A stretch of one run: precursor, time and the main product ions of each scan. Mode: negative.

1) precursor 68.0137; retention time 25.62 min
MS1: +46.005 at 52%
68.0137 100
65.9981 2
50.0030 61

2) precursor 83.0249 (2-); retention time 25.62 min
103.3150 4
99.0902 5
91.6328 7
83.0249 100
70.6679 4
68.0011 5
65.9981 6
65.0139 6
56.8872 4
51.1274 5

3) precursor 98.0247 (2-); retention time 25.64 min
110.9083 1
108.6749 1
98.0248 100
95.3235 1
94.3665 1
87.7098 1
85.5560 1
80.8723 1
80.0875 1
77.4278 1
76.4936 1
74.4376 1
73.0487 1
71.7963 1
71.5997 1
67.3941 1

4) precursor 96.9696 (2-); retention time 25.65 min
96.9696 23
78.9588 100

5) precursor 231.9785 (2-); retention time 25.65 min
187.9886 8
59.0133 100

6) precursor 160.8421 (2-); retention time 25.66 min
165.3334 1
160.8422 100
146.0224 1
145.8907 2
138.6125 1
127.4660 1
118.7119 1
97.2322 1
86.5355 1
73.4030 1
67.5439 1
64.0337 1
63.6026 1
60.7870 1
58.9247 1
58.4092 1
56.7090 1
55.4504 1

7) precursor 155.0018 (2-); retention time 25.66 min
172.9582 62
138.9999 55
122.4047 60
122.3155 56
113.0609 71
111.0818 77
96.9696 62
87.0822 59
83.3490 55
72.9929 100
53.2829 45

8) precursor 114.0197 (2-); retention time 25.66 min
119.3095 4
114.0198 27
111.1272 4
110.3395 4
96.0091 100
72.9927 9
72.0087 8
69.5150 4
68.5649 3
66.6214 3
59.5115 4
52.0186 8

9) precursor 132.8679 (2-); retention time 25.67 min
132.8680 100
115.0037 84
89.0243 6
75.0084 2
72.9927 11
71.0134 35
59.0132 3

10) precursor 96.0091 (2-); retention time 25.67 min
106.1467 6
100.6751 6
96.0091 100
93.8782 5
77.9692 33
68.0136 21
67.7421 5
65.1333 5
61.3918 5
52.0185 32

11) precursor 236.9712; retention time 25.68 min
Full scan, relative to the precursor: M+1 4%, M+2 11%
177.9581 8
133.9682 10
59.0133 100

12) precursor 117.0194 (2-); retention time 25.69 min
117.0194 25
99.0088 8
73.0291 100
59.0133 3

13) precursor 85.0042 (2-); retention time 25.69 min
93.4626 1
85.0042 100
79.2953 1
79.2931 1
72.7618 1
67.0828 1
64.0242 1
63.9364 1
61.7228 1
60.4001 1
59.5216 1
57.9928 9
55.0754 1
52.9865 1
52.1879 1

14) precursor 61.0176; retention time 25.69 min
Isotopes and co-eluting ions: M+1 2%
61.0176 100
60.9926 3
60.9881 7

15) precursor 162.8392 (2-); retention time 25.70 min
173.7895 1
162.8393 100
139.1281 1
119.0501 4
82.5223 1
75.3281 1
62.2367 1
56.2595 1
54.2104 1

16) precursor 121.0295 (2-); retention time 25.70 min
133.1802 1
121.0296 100
113.4382 1
102.5582 1
93.0343 2
65.4626 1
65.1174 1
61.0402 1
59.7560 1
59.0093 1
56.1349 1

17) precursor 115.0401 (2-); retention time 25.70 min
115.0401 58
111.9636 2
111.4361 2
109.3497 2
104.3601 2
99.7099 2
97.0295 10
82.0327 2
73.5103 2
73.0403 11
71.0498 100
71.0135 10
69.6173 2
59.0132 13
57.5939 2
50.9730 2

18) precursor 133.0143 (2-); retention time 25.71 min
133.0144 49
115.0037 100
89.0242 9
75.0083 2
72.9927 10
71.0134 47

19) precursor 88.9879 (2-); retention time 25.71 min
106.9027 5
90.5362 6
88.9880 13
66.8365 4
64.3669 4
60.9926 38
59.3631 5
59.0133 100
58.3595 5
56.8755 4
54.2712 4
51.2365 4

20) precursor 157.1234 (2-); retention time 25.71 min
157.1235 100
139.0766 3
113.0973 9
106.3253 2
99.9266 2
97.0658 8
92.9839 1
78.8214 1
75.0084 8
70.7637 2
59.0132 2
57.9585 1
56.3575 1
55.6035 1
54.3118 1
50.9786 1

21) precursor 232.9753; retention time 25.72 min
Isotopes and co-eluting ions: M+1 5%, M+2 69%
188.9857 6
59.0133 100

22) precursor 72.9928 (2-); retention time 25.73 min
84.4439 1
84.2689 1
75.8229 1
72.9928 100
63.2008 1
59.1428 1
57.5953 1
54.2092 1
53.9572 1
53.8887 1
51.2610 1

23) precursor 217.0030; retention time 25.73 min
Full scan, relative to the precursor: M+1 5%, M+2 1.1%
217.0032 10
174.9926 45
59.0133 100

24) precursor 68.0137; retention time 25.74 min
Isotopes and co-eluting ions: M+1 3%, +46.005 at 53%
68.0138 100
65.9981 3
50.0030 57

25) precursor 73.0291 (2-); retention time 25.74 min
75.9270 1
73.0291 100

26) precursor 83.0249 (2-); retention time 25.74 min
103.4371 3
99.3758 4
96.0028 4
95.7773 4
95.5168 3
83.0248 100
70.2078 3
69.4866 3
68.0012 6
65.3287 4
65.0140 8
62.1906 3
60.1586 3
53.6947 3
51.6739 3
50.4418 3
50.3455 3

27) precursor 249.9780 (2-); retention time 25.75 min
244.7669 3
231.5755 3
207.9675 24
189.9569 25
165.9571 83
147.9465 37
145.9673 64
135.4764 2
130.9438 100
110.6622 2
104.5667 2
98.6711 3
98.2544 3
95.6629 2
91.6317 2
89.2905 2
87.7721 2
84.4651 2
62.9729 2
59.0132 22
56.3415 2
53.1112 2
52.2892 2

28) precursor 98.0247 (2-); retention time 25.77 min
119.6228 1
98.0247 100
91.6326 1
80.3153 1
76.9667 1
61.5949 1
58.5420 1
50.5453 1

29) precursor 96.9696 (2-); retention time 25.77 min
96.9696 23
78.9588 100

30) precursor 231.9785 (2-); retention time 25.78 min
187.9886 7
59.0133 100

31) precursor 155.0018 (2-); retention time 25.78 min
172.9584 100
168.2541 47
137.0607 49
131.0554 35
122.9418 49
122.0096 41
111.0817 84
111.0456 45
107.8505 44
107.3970 39
98.2304 46
97.0294 39
96.9695 78
94.5485 38
94.0810 41
91.6330 43
91.2792 38
90.7238 37
85.9124 41
84.0451 47
73.1452 33
72.9926 39
59.0132 85
57.6255 32
56.6749 33
55.1274 32
51.6028 39
50.1685 30

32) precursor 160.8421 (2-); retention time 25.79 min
168.7736 1
166.2943 1
160.8422 100
157.3265 1
145.8911 2
139.2293 1
131.4372 1
130.7259 1
128.0305 1
127.4417 1
125.7323 1
122.0670 1
120.7017 1
117.0273 1
116.1879 1
108.2036 1
104.0411 1
100.1392 1
93.7240 1
92.9060 1
86.3954 1
84.3774 1
83.3588 1
73.0290 1
72.7854 1
67.0369 1
59.0133 1

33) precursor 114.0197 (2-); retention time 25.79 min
126.0402 5
118.7664 3
114.0195 24
107.4899 3
101.8954 3
98.0572 4
96.0090 100
91.6331 5
91.0998 3
87.8247 3
82.9073 3
72.9927 20
72.0087 19
69.9147 3
61.1320 3
55.6450 3
54.3695 3
52.0186 8
51.2587 2
50.2046 2

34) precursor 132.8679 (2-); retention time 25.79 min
132.8679 100
115.0037 79
89.0242 6
88.9541 2
75.0084 2
72.9928 9
71.0134 33
59.0132 2

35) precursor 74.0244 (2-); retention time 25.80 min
92.3724 5
84.9800 5
83.4951 5
82.7730 5
77.6571 4
76.0622 5
74.0244 100
65.0370 5
62.1637 4
61.3012 4
57.9929 80

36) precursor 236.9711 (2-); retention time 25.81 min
177.9580 7
133.9682 9
59.0133 100

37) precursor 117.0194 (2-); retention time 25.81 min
117.0194 26
99.0088 12
73.0291 100
59.0133 4

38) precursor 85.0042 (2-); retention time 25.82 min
98.7612 1
95.2106 1
85.0042 100
76.8639 1
73.0762 1
72.4064 1
65.4473 1
58.5036 1
57.9929 8
57.8612 1
56.9385 1
52.7861 1
51.6744 1
50.2796 1

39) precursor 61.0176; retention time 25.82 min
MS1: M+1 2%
61.0176 100
60.9926 3
60.9881 6

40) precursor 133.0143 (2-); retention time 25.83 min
133.0143 45
115.0037 100
89.0243 7
76.9697 2
75.0084 3
72.9927 8
71.0135 44
59.0132 2

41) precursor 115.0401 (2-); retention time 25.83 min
115.0401 57
110.6501 3
109.8710 3
105.4251 2
103.3204 2
102.6605 3
98.1245 2
97.0296 14
96.0010 2
83.0097 2
77.8439 2
75.5691 2
74.5097 2
73.0404 6
71.5401 2
71.0498 100
71.0134 16
65.6030 2
63.3791 2
59.0132 15

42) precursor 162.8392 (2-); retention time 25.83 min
162.8393 100
143.7989 1
126.0149 1
119.0502 6
107.9187 1
88.8909 1
79.5103 1
77.6612 1
77.4313 1
73.1770 1
59.1888 1

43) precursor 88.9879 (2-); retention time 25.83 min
109.6693 6
103.0861 5
99.9827 4
88.9879 27
85.0597 4
80.3202 4
76.1695 5
73.6838 4
66.8507 4
65.2766 4
61.6327 4
60.9926 40
60.2331 4
59.0133 100
53.8151 4

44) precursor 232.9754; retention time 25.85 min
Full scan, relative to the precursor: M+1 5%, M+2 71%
188.9857 6
59.0133 100

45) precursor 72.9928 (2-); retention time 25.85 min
85.8019 1
84.6012 1
81.4038 1
79.2726 1
77.8972 1
72.9928 100
67.5983 1
66.6076 1
65.5537 1
64.4896 1
56.9224 1
54.9723 1
51.6357 1
50.9844 1
50.2317 1
50.0815 1

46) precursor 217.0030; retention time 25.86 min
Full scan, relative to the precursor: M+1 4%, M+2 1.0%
217.0032 10
174.9926 46
59.0133 100

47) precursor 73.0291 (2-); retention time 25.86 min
89.6005 1
89.4941 1
73.0291 100
62.4856 1
54.4224 1

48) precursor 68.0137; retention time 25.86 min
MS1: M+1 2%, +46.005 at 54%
68.0137 100
65.9981 3
50.0030 58

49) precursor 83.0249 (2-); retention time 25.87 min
87.1896 4
83.0248 100
81.0342 7
69.5005 4
69.0596 4
68.9445 4
68.0012 4
66.9345 3
65.0139 20
61.8434 3
55.9970 3

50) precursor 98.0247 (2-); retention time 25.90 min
109.1909 1
100.5731 1
98.0248 100
93.7853 1
93.4884 1
91.6327 1
89.6830 1
88.0911 1
80.0647 1
78.5854 1
75.7857 1
68.3374 1
57.2412 1
56.9518 1
53.1158 1
53.0452 1

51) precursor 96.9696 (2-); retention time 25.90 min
96.9696 22
78.9588 100

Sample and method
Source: Mus musculus
MS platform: Thermo Exactive Plus Orbitrap
This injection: material: bone marrow-derived macrophages; treatment: cystine starvation; time: 9 h; genotype: wild type; method: HILIC, negative mode; chromatography: HILIC; XBridge BEH Amide (150 x 2.1mm, 2.5um)
Project: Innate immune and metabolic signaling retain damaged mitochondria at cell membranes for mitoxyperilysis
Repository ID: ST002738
